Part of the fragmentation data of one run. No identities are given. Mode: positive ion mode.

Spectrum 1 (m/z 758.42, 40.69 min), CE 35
480.34=11 / 636.06=11 / 643.97=14 / 663.87=10 / 675.49=13 / 698.44=19 / 714.50=23 / 721.93=13 / 722.58=15 / 723.47=13 / 737.97=9 / 739.60=50 / 740.38=100 / 741.41=78

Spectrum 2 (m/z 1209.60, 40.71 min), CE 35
701.48=6 / 745.31=6 / 1108.56=11 / 1147.50=7 / 1148.62=8 / 1164.84=9 / 1165.61=49 / 1173.50=15 / 1174.46=13 / 1181.74=15 / 1190.22=5 / 1191.06=21 / 1191.67=100 / 1192.69=41

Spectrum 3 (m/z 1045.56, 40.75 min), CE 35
521.21=7 / 741.42=7 / 758.49=23 / 845.65=6 / 983.63=6 / 997.53=9 / 1000.96=5 / 1001.69=28 / 1009.76=10 / 1010.62=11 / 1015.56=34 / 1027.02=29 / 1027.72=100 / 1028.73=28

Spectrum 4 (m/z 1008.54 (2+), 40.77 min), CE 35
758.49=27 / 836.51=42 / 837.17=57 / 845.48=24 / 932.55=61 / 933.63=18 / 951.35=100 / 971.60=43 / 990.99=18 / 1045.59=57 / 1084.62=26 / 1201.65=52 / 1202.76=25 / 1314.83=19

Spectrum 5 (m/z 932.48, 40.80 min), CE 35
741.64=9 / 758.40=17 / 809.82=9 / 817.97=11 / 872.46=10 / 884.56=17 / 888.52=32 / 895.56=13 / 896.51=11 / 897.48=13 / 902.51=49 / 913.87=35 / 914.60=100 / 915.55=47

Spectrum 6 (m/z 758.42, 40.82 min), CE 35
480.34=6 / 635.95=7 / 643.89=13 / 664.86=8 / 698.52=9 / 714.56=17 / 721.77=13 / 722.64=7 / 723.45=8 / 728.37=6 / 737.71=9 / 739.02=8 / 740.23=100 / 741.45=45

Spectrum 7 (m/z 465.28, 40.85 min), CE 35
352.23=15 / 362.04=9 / 371.08=4 / 380.28=16 / 419.11=13 / 421.11=14 / 429.15=6 / 437.25=57 / 445.05=6 / 446.57=13 / 447.18=100 / 448.18=6 / 464.95=5

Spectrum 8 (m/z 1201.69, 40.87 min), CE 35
758.48=15 / 808.56=10 / 826.63=10 / 940.64=17 / 1027.47=12 / 1044.71=11 / 1045.58=14 / 1141.62=45 / 1157.73=34 / 1166.68=22 / 1167.51=8 / 1171.81=18 / 1183.62=100 / 1184.71=34

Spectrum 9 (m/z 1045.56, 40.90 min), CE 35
741.49=9 / 758.46=21 / 845.64=8 / 930.97=7 / 983.48=8 / 1001.50=36 / 1009.37=10 / 1010.55=11 / 1012.98=6 / 1013.95=6 / 1015.74=23 / 1025.92=7 / 1027.48=100 / 1028.67=31

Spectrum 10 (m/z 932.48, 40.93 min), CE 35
741.48=24 / 758.36=19 / 810.08=15 / 817.94=17 / 884.43=13 / 888.22=32 / 888.93=16 / 895.93=21 / 896.77=12 / 902.52=57 / 913.02=14 / 913.92=84 / 914.61=100 / 915.46=66

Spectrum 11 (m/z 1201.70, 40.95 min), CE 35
758.49=19 / 826.40=30 / 940.65=16 / 1027.78=27 / 1045.64=32 / 1124.53=15 / 1141.76=54 / 1157.07=19 / 1157.71=33 / 1166.74=34 / 1171.79=44 / 1183.03=41 / 1183.81=100 / 1184.80=50

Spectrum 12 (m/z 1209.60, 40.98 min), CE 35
937.43=6 / 1096.62=7 / 1108.70=10 / 1144.48=6 / 1147.71=5 / 1148.61=8 / 1163.51=9 / 1165.68=50 / 1173.61=11 / 1174.60=9 / 1181.63=9 / 1191.04=21 / 1191.78=100 / 1192.78=31

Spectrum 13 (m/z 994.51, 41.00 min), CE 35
768.30=12 / 871.83=13 / 879.91=14 / 881.57=16 / 932.11=14 / 947.84=13 / 949.80=13 / 950.70=27 / 958.32=26 / 959.45=17 / 966.60=44 / 975.93=58 / 976.56=100 / 977.51=92

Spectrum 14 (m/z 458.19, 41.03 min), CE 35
228.99=14 / 230.11=14 / 345.08=58 / 387.20=12 / 412.07=12 / 413.33=22 / 414.29=25 / 415.08=41 / 416.79=10 / 423.21=18 / 430.15=56 / 439.27=23 / 440.04=100 / 441.04=39

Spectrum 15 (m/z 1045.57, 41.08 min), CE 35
758.51=13 / 922.61=6 / 930.80=8 / 983.40=7 / 997.56=6 / 1001.00=9 / 1001.73=27 / 1009.60=11 / 1013.14=8 / 1015.77=27 / 1024.62=7 / 1026.51=18 / 1027.51=100 / 1028.48=35

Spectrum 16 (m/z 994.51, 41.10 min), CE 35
879.76=12 / 880.57=11 / 881.57=14 / 933.42=16 / 949.55=14 / 950.52=21 / 957.60=12 / 958.54=26 / 959.49=22 / 962.66=12 / 966.64=38 / 975.88=40 / 976.69=100 / 977.58=65

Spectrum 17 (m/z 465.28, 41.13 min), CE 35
352.28=11 / 362.06=6 / 371.12=6 / 380.20=14 / 419.21=13 / 421.15=15 / 422.19=5 / 429.12=6 / 430.10=5 / 437.29=35 / 444.91=7 / 446.34=13 / 447.15=100 / 448.12=14

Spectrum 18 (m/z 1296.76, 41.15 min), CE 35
494.24=11 / 611.53=11 / 686.50=19 / 1193.27=23 / 1194.95=14 / 1234.81=12 / 1252.12=18 / 1252.91=76 / 1261.25=14 / 1266.05=14 / 1266.85=17 / 1278.28=100 / 1279.02=58 / 1279.88=14

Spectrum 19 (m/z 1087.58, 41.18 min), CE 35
481.35=11 / 669.26=11 / 727.31=13 / 728.60=100 / 840.44=33 / 941.53=12 / 972.98=16 / 974.00=11 / 1040.90=15 / 1042.69=46 / 1043.67=38 / 1068.75=41 / 1069.55=47 / 1070.37=11

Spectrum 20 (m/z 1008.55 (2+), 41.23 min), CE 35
758.47=25 / 836.88=100 / 845.45=28 / 932.45=48 / 951.10=41 / 951.70=58 / 971.49=59 / 990.84=32 / 991.53=23 / 1045.71=67 / 1046.70=32 / 1084.64=26 / 1201.77=57 / 1202.70=24

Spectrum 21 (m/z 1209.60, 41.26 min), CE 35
1096.61=13 / 1108.60=9 / 1130.46=6 / 1147.59=14 / 1148.66=8 / 1164.78=8 / 1165.58=58 / 1173.82=15 / 1174.72=8 / 1177.17=11 / 1181.58=19 / 1190.73=26 / 1191.58=100 / 1192.52=33

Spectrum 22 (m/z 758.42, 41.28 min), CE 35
635.87=9 / 663.99=10 / 664.96=13 / 696.27=8 / 698.41=14 / 711.97=17 / 713.95=10 / 714.69=16 / 721.93=32 / 722.84=8 / 737.83=15 / 739.87=100 / 740.77=44 / 741.44=36

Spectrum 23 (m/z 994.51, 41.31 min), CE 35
530.43=10 / 857.62=11 / 880.43=14 / 881.58=24 / 949.71=23 / 950.64=24 / 958.33=22 / 959.47=18 / 963.19=11 / 966.60=42 / 971.93=15 / 975.75=39 / 976.57=100 / 977.56=76

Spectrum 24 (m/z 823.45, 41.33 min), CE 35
686.89=12 / 700.86=9 / 708.68=12 / 710.16=11 / 776.85=8 / 777.75=9 / 779.41=12 / 786.91=18 / 787.60=14 / 795.61=34 / 802.97=10 / 804.56=44 / 805.39=100 / 806.52=18

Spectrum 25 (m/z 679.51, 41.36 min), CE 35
209.11=8 / 335.98=8 / 435.35=26 / 453.39=8 / 565.22=8 / 584.95=13 / 586.01=10 / 635.23=8 / 642.61=11 / 643.39=15 / 658.96=10 / 660.16=10 / 660.98=62 / 661.72=100

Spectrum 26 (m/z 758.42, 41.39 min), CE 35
643.95=14 / 663.81=8 / 665.04=12 / 696.20=14 / 698.51=16 / 699.51=9 / 714.11=23 / 719.76=9 / 721.91=23 / 722.98=9 / 737.93=10 / 739.32=23 / 740.15=100 / 741.39=50

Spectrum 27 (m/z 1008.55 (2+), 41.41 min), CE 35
758.56=24 / 836.75=83 / 845.61=26 / 932.50=57 / 951.35=100 / 971.58=49 / 972.76=21 / 991.00=33 / 991.92=25 / 1045.54=59 / 1046.61=24 / 1084.55=28 / 1201.67=49 / 1202.76=25

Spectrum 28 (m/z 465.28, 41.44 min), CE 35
352.20=12 / 362.19=6 / 371.09=6 / 380.14=13 / 419.21=14 / 420.52=7 / 421.21=12 / 422.01=6 / 428.91=9 / 437.27=40 / 445.02=10 / 446.42=11 / 447.15=100 / 448.03=15

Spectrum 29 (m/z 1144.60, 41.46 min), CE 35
818.52=56 / 881.29=15 / 899.39=32 / 933.89=15 / 1008.58=18 / 1016.53=15 / 1108.58=17 / 1113.08=22 / 1114.48=14 / 1115.33=16 / 1124.05=16 / 1125.78=79 / 1126.60=100 / 1127.71=32

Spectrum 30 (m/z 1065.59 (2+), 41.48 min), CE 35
758.57=23 / 780.48=19 / 836.84=53 / 845.43=22 / 932.57=38 / 942.80=27 / 951.27=100 / 1045.50=65 / 1046.71=59 / 1047.55=46 / 1198.46=18 / 1201.68=53 / 1284.62=17 / 1314.79=23

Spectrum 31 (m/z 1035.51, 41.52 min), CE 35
678.45=21 / 789.48=16 / 807.42=100 / 1016.73=5 / 1017.70=8 / 1018.58=8

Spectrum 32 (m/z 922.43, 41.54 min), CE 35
548.25=4 / 678.37=53 / 789.50=19 / 807.40=100 / 903.89=17 / 904.60=13 / 905.49=23

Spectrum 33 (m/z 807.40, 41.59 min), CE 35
670.80=4 / 678.47=14 / 684.91=5 / 692.90=9 / 712.80=6 / 714.03=4 / 744.92=4 / 763.17=5 / 770.94=9 / 786.90=9 / 787.91=5 / 789.26=100 / 790.44=8

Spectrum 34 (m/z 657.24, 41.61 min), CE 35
204.07=16 / 274.03=19 / 366.08=55 / 537.07=19 / 542.96=22 / 562.85=18 / 611.04=14 / 612.94=25 / 619.00=14 / 620.89=25 / 637.00=18 / 638.43=47 / 639.07=100 / 640.01=25

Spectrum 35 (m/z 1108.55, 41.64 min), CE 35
618.02=18 / 644.46=53 / 823.59=17 / 830.06=21 / 882.38=23 / 937.59=16 / 993.83=15 / 1071.86=29 / 1073.52=24 / 1079.28=15 / 1080.54=20 / 1089.51=45 / 1090.45=99 / 1091.51=100

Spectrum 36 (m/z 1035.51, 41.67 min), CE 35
678.41=20 / 789.46=17 / 807.45=100 / 1016.71=13 / 1017.63=12 / 1018.57=10

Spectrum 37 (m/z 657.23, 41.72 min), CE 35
204.07=10 / 273.96=8 / 366.15=31 / 521.08=6 / 537.12=10 / 543.18=13 / 563.04=18 / 610.92=8 / 612.89=15 / 620.88=23 / 636.71=9 / 637.59=11 / 638.91=100 / 640.06=14

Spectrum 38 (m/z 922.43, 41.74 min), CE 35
678.39=49 / 785.96=11 / 789.40=21 / 792.58=8 / 807.55=100 / 857.61=9 / 862.52=9 / 875.56=10 / 885.72=8 / 886.54=9 / 903.09=10 / 903.81=32 / 904.51=38 / 905.54=27

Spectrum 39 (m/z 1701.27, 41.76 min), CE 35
561.66=39 / 874.18=49 / 1099.82=70 / 1120.51=50 / 1361.95=41 / 1506.15=46 / 1527.79=96 / 1579.12=74 / 1590.65=51 / 1620.83=51 / 1652.42=39 / 1661.30=87 / 1664.74=43 / 1680.84=100

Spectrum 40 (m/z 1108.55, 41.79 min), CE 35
465.41=17 / 644.26=58 / 763.37=21 / 882.49=33 / 985.76=17 / 993.87=33 / 1045.87=18 / 1061.68=29 / 1071.69=17 / 1080.51=17 / 1087.82=20 / 1089.64=60 / 1090.61=100 / 1091.59=78

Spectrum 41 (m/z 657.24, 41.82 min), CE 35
204.16=8 / 274.20=9 / 366.19=29 / 535.13=10 / 537.08=10 / 543.15=9 / 562.91=19 / 611.04=11 / 613.28=10 / 621.02=16 / 628.73=9 / 637.19=14 / 638.22=10 / 639.15=100

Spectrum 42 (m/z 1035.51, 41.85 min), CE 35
678.58=23 / 688.24=5 / 789.41=18 / 790.53=5 / 807.42=100 / 907.10=5 / 920.77=10 / 988.82=7 / 990.90=4 / 998.67=7 / 1016.06=4 / 1016.80=20 / 1017.66=25 / 1018.57=12

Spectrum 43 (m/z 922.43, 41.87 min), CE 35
677.96=14 / 678.63=47 / 785.91=22 / 789.42=25 / 806.86=19 / 807.57=100 / 808.57=9 / 857.64=28 / 878.13=11 / 885.86=13 / 901.96=12 / 903.73=60 / 904.45=53 / 905.44=44

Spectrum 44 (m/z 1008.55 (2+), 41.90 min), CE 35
758.51=39 / 836.70=100 / 845.41=48 / 885.98=27 / 932.54=84 / 950.98=65 / 951.71=60 / 971.44=67 / 989.70=50 / 990.62=47 / 991.28=38 / 1045.61=78 / 1084.62=44 / 1201.82=61

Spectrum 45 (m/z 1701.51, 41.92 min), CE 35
1101.11=19 / 1151.18=11 / 1402.04=17 / 1407.11=12 / 1454.87=12 / 1474.17=12 / 1551.19=100 / 1554.81=19 / 1574.66=16 / 1619.63=12 / 1627.72=18 / 1648.72=15 / 1665.89=22 / 1672.85=32

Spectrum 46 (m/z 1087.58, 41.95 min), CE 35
481.24=14 / 710.44=12 / 727.20=12 / 728.49=100 / 840.42=17 / 941.48=12 / 972.82=15 / 1040.75=11 / 1042.92=15 / 1046.07=12 / 1054.25=15 / 1068.66=35 / 1069.33=26 / 1070.25=15

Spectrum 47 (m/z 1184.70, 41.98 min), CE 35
681.54=14 / 698.54=100 / 796.51=28 / 811.57=17 / 1021.38=15 / 1038.71=21 / 1056.46=19 / 1122.57=17 / 1139.48=19 / 1140.90=15 / 1141.79=23 / 1165.50=32 / 1166.48=56 / 1167.64=51

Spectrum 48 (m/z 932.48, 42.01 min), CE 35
741.52=23 / 758.51=24 / 809.74=13 / 817.94=21 / 884.53=13 / 885.73=20 / 888.66=25 / 895.82=25 / 896.89=15 / 902.45=54 / 913.15=13 / 913.93=80 / 914.64=100 / 915.54=52

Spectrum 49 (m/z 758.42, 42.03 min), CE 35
635.97=14 / 643.89=22 / 663.88=16 / 664.94=15 / 698.32=19 / 711.90=23 / 714.56=26 / 721.81=27 / 722.58=20 / 738.05=22 / 739.23=20 / 740.01=100 / 740.66=83 / 741.54=72

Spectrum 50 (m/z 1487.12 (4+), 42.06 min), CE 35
948.83=9 / 1054.58=14 / 1298.83=8 / 1324.99=9 / 1405.09=12 / 1422.93=100 / 1432.73=6 / 1456.03=7 / 1459.01=7 / 1466.53=7 / 1468.59=36 / 1469.50=8 / 1470.23=11 / 1900.44=12

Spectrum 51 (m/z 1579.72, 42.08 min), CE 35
953.96=19 / 1101.05=12 / 1283.27=13 / 1285.36=18 / 1360.60=18 / 1399.13=17 / 1497.94=27 / 1538.69=77 / 1543.40=42 / 1545.14=13 / 1551.39=100 / 1552.07=18 / 1561.57=28 / 1562.66=16

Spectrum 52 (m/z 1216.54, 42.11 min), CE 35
350.20=9 / 426.11=6 / 462.75=5 / 464.19=19 / 491.16=19 / 606.05=100 / 611.45=31 / 724.98=5 / 726.42=9 / 753.14=48 / 889.26=7 / 916.35=6 / 1197.97=6 / 1198.62=16

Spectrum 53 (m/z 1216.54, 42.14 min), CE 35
350.12=12 / 426.11=6 / 446.39=5 / 464.20=18 / 491.00=24 / 543.28=5 / 605.49=18 / 606.20=100 / 611.33=35 / 724.84=6 / 726.39=10 / 753.06=47 / 889.59=6 / 1198.48=22

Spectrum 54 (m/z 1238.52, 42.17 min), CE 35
505.28=18 / 628.31=5 / 633.46=18 / 1092.26=5 / 1109.90=19 / 1110.62=100 / 1219.81=10 / 1220.59=26

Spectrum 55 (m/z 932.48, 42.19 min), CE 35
741.45=7 / 796.00=7 / 809.81=7 / 817.58=7 / 818.23=7 / 870.41=10 / 888.50=23 / 895.67=9 / 896.48=13 / 902.64=20 / 911.78=15 / 913.22=12 / 914.39=100 / 915.52=17

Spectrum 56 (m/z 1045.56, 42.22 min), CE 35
758.55=15 / 845.59=8 / 909.47=7 / 930.61=8 / 971.66=7 / 1000.83=6 / 1001.64=19 / 1008.32=7 / 1009.44=15 / 1010.55=11 / 1015.57=24 / 1026.33=12 / 1027.53=100 / 1028.72=25

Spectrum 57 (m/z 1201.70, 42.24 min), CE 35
826.52=43 / 940.44=46 / 1009.38=24 / 1027.71=27 / 1044.65=25 / 1123.44=27 / 1141.67=49 / 1157.75=59 / 1165.91=34 / 1166.78=37 / 1171.80=42 / 1183.36=100 / 1183.96=91 / 1184.80=100

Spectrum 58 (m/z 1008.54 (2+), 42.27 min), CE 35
758.39=26 / 836.81=91 / 845.46=33 / 932.53=52 / 933.58=25 / 951.37=100 / 971.47=59 / 972.46=29 / 990.02=50 / 991.02=29 / 1045.56=70 / 1084.65=22 / 1201.84=46 / 1314.63=19

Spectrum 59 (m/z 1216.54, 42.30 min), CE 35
350.20=13 / 426.17=6 / 464.40=16 / 490.72=10 / 491.33=9 / 606.16=100 / 611.35=26 / 725.19=7 / 753.10=50 / 889.46=6 / 916.24=9 / 1052.42=5 / 1197.77=12 / 1198.58=19

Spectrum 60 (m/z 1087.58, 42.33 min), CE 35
368.25=6 / 481.33=12 / 710.49=5 / 727.44=16 / 728.45=100 / 840.40=17 / 843.57=5 / 941.57=6 / 1069.53=11

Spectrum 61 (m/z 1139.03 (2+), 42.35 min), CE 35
756.42=35 / 912.47=52 / 949.43=38 / 1013.53=43 / 1048.58=37 / 1100.56=93 / 1118.85=62 / 1120.90=94 / 1121.73=55 / 1229.58=68 / 1328.62=100 / 1329.86=61 / 1427.73=44 / 1590.67=52

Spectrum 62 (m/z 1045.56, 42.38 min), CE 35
758.21=11 / 845.57=9 / 931.06=10 / 992.50=7 / 997.48=8 / 1001.54=27 / 1009.62=10 / 1010.67=8 / 1013.23=14 / 1015.60=26 / 1025.77=9 / 1026.75=38 / 1027.59=100 / 1028.49=36

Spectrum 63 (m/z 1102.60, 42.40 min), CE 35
759.74=11 / 825.22=11 / 857.08=13 / 956.33=17 / 979.65=12 / 987.79=32 / 1038.30=11 / 1056.79=10 / 1065.55=9 / 1072.81=14 / 1081.76=12 / 1083.02=27 / 1084.32=100 / 1085.54=29

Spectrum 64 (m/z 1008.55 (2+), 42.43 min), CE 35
836.67=55 / 845.43=17 / 932.50=47 / 933.70=16 / 942.44=20 / 951.32=100 / 971.64=32 / 986.84=18 / 989.09=30 / 989.91=60 / 990.76=58 / 1045.57=32 / 1201.61=54 / 1202.62=19

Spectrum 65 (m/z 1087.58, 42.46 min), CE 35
368.20=7 / 481.27=13 / 582.30=4 / 710.46=7 / 727.52=15 / 728.49=100 / 840.42=18 / 843.46=5 / 941.44=8 / 1069.48=11 / 1070.51=4

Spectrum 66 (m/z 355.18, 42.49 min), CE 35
132.01=6 / 141.05=16 / 159.02=100 / 169.01=54 / 187.03=4 / 197.12=6 / 258.10=14 / 267.07=6 / 268.12=4 / 284.16=4 / 310.06=65 / 326.99=7 / 337.07=28

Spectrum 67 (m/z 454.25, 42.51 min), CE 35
258.13=5 / 286.00=7 / 337.15=7 / 355.18=54 / 357.22=5 / 367.14=33 / 368.12=5 / 426.19=100 / 436.17=33 / 437.30=4

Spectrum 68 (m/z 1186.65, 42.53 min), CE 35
368.17=5 / 481.25=8 / 580.36=6 / 710.49=5 / 728.44=100 / 826.59=7 / 843.46=10 / 939.46=9 / 990.54=7 / 1022.49=6 / 1058.57=5 / 1087.64=5 / 1168.63=28 / 1169.76=4

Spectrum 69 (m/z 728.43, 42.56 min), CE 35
360.02=14 / 368.20=85 / 393.04=21 / 453.23=31 / 464.27=14 / 481.23=70 / 560.35=25 / 564.31=30 / 582.25=29 / 599.41=11 / 600.45=21 / 709.28=16 / 710.34=100 / 711.45=14

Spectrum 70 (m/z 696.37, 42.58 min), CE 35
355.25=16 / 454.26=42 / 528.15=15 / 537.17=56 / 565.35=24 / 579.25=29 / 583.24=100 / 597.30=12 / 651.29=13 / 652.32=15 / 660.10=14 / 668.26=59 / 677.64=35 / 678.46=98

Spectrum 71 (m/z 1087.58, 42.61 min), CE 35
368.16=6 / 481.23=13 / 560.34=4 / 582.32=4 / 710.42=6 / 727.34=13 / 728.47=100 / 840.39=17 / 843.56=5 / 941.42=8 / 1069.60=10

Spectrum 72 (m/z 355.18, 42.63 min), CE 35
132.05=6 / 141.08=13 / 159.06=100 / 168.91=51 / 187.00=4 / 197.06=7 / 258.09=14 / 267.02=21 / 284.20=5 / 309.53=9 / 310.14=57 / 326.97=9 / 337.06=40

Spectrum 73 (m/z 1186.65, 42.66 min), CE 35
481.26=5 / 580.28=5 / 698.29=6 / 727.90=28 / 728.60=100 / 826.47=11 / 840.51=5 / 843.41=12 / 939.45=13 / 990.50=7 / 1058.64=8 / 1167.79=12 / 1168.63=32 / 1169.68=8

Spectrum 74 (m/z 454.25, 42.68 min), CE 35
258.13=6 / 286.02=6 / 337.11=5 / 355.15=52 / 367.20=27 / 368.30=5 / 411.02=6 / 417.88=4 / 426.25=100 / 435.32=5 / 436.14=37 / 437.20=9

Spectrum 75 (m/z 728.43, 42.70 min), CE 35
368.18=64 / 393.29=13 / 452.87=10 / 453.51=16 / 464.32=11 / 481.23=52 / 560.37=17 / 564.28=23 / 582.27=24 / 600.40=13 / 692.35=14 / 709.33=19 / 710.32=100 / 711.48=19

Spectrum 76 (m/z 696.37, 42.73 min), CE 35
355.30=13 / 454.22=31 / 537.26=36 / 565.21=20 / 567.25=10 / 579.19=15 / 583.28=74 / 601.83=10 / 602.83=10 / 651.24=10 / 652.29=12 / 660.04=14 / 668.43=32 / 678.27=100

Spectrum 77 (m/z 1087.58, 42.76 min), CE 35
368.10=7 / 481.26=11 / 582.32=4 / 710.42=6 / 727.45=16 / 728.44=100 / 840.38=18 / 843.45=5 / 941.39=8 / 1069.57=12

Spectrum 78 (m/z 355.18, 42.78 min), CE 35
132.12=7 / 141.05=13 / 159.01=100 / 168.49=7 / 169.13=47 / 197.20=7 / 258.17=13 / 266.92=37 / 284.10=5 / 310.04=65 / 311.01=5 / 327.15=7 / 336.47=7 / 337.09=52

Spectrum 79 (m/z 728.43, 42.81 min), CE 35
361.28=9 / 368.18=60 / 393.02=13 / 453.29=21 / 481.23=50 / 560.51=18 / 564.28=23 / 582.40=25 / 600.38=13 / 614.10=10 / 691.78=9 / 709.40=26 / 710.37=100 / 711.44=16

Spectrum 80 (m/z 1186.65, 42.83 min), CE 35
368.11=5 / 481.21=8 / 580.35=6 / 710.38=7 / 728.49=100 / 826.56=8 / 840.53=4 / 843.44=10 / 939.40=16 / 990.59=5 / 1087.64=6 / 1168.02=15 / 1168.74=30 / 1169.78=6

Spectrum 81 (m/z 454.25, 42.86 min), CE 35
286.17=5 / 337.22=7 / 355.21=52 / 357.24=5 / 367.19=22 / 410.17=5 / 411.01=5 / 417.89=5 / 426.19=100 / 435.39=6 / 436.16=40 / 437.12=9

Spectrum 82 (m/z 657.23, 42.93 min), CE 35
204.10=21 / 274.02=18 / 366.14=48 / 521.14=11 / 543.15=22 / 562.99=25 / 612.78=18 / 613.93=11 / 618.94=14 / 621.11=21 / 637.01=17 / 638.32=40 / 639.09=100 / 640.08=14

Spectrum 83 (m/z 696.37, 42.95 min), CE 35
454.32=36 / 537.20=31 / 565.19=19 / 579.34=19 / 582.01=12 / 583.36=89 / 602.01=19 / 602.97=14 / 649.97=14 / 652.45=17 / 660.05=27 / 668.36=33 / 677.95=100 / 678.74=48

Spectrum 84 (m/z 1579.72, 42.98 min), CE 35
1319.62=28 / 1343.89=72 / 1463.25=32 / 1477.44=33 / 1518.43=34 / 1519.04=72 / 1525.19=28 / 1530.54=43 / 1535.99=67 / 1543.31=52 / 1550.94=69 / 1551.65=29 / 1560.63=57 / 1561.36=100

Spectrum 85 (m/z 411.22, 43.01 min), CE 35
169.02=6 / 187.10=8 / 243.02=7 / 298.11=16 / 322.23=10 / 365.10=13 / 367.16=11 / 370.01=7 / 383.10=31 / 391.07=6 / 392.55=43 / 393.16=100 / 394.17=13 / 410.83=11

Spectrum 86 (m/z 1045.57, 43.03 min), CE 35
758.54=10 / 999.20=9 / 1001.18=10 / 1004.59=9 / 1008.57=11 / 1009.66=14 / 1010.58=8 / 1014.79=10 / 1015.72=22 / 1024.97=7 / 1026.09=14 / 1026.70=25 / 1027.41=100 / 1028.57=30

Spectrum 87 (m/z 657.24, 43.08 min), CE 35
204.12=34 / 292.00=17 / 366.17=85 / 520.80=15 / 543.01=13 / 562.98=27 / 564.01=11 / 596.93=10 / 613.03=14 / 620.89=29 / 637.07=10 / 638.32=21 / 639.09=100 / 640.07=13

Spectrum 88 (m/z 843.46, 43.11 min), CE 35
481.18=6 / 483.19=5 / 596.31=11 / 697.27=6 / 710.46=6 / 728.45=100 / 824.77=18 / 825.53=23 / 826.41=6

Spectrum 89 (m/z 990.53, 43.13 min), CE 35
481.47=7 / 710.36=4 / 728.41=100 / 743.46=15 / 971.83=7 / 972.53=8

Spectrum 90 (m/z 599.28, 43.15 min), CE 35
360.09=44 / 431.38=29 / 456.25=6 / 484.28=13 / 485.20=13 / 505.10=6 / 552.95=10 / 555.14=11 / 562.77=17 / 571.41=12 / 579.03=11 / 580.27=20 / 581.02=100 / 582.03=19

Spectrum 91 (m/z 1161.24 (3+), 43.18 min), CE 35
728.51=34 / 971.98=25 / 1087.58=100 / 1088.64=48 / 1142.27=20 / 1143.08=38 / 1143.88=25 / 1198.31=45 / 1310.57=15 / 1377.43=21 / 1378.06=37 / 1439.55=16 / 1540.83=73 / 1541.74=33

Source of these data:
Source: Homo sapiens
Instrument: Thermo LTQ XL
Method: gel loaded with 175ug_Peptide
Fraction: gel slice 4
Treatment: exercise on treadmill
Material: sweat
This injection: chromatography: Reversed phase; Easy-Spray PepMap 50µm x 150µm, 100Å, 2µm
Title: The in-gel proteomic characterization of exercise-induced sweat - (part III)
